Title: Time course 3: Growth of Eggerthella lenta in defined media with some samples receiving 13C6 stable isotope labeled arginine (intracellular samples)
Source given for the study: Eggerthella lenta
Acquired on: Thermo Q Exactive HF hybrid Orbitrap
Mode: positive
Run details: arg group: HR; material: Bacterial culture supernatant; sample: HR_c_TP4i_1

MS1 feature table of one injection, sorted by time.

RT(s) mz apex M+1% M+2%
370 119.0920 7.2e4 - -
370 197.1680 7.1e4 - -
371 116.0819 3.7e5 - -
371 214.0671 2.1e5 - -
371 351.2437 1.1e5 76 -
371 78.0422 4.1e4 - -
371 231.1301 6.3e4 - -
371 196.2206 5.9e4 - -
372 231.1029 5.8e4 - -
373 214.1189 9.4e4 - -
373 196.1864 6.6e4 - -
373 74.1004 5.3e4 - -
373 209.9459 5.1e4 - -
373 62.0562 4.3e4 - -
373 485.3587 1.1e5 30 -
373 159.0265 4.4e4 - -
374 199.1572 2.0e5 - -
375 244.1560 2.0e5 - -
375 170.0926 6.6e4 - -
375 445.6361 5.9e4 - -
375 214.0481 6.0e4 - -
375 562.3431 4.2e4 - -
376 230.1404 1.4e5 - -
376 286.2141 1.2e5 - -
376 78.0421 4.0e4 - -
376 73.0761 3.1e5 - -
376 196.1590 1.7e5 - -
376 207.1127 5.8e4 - -
377 214.0317 3.1e5 - -
377 142.0039 1.9e5 - -
377 196.1835 9.0e4 - -
377 200.0743 6.7e4 - -
377 78.0422 5.6e4 - -
377 142.0976 4.6e4 - -
377 182.9898 4.2e4 - -
378 219.0479 5.2e4 - -
378 210.1848 3.9e4 - -
379 214.0593 6.6e4 - -
379 60.0562 2.3e5 - -
379 214.0673 2.2e5 - -
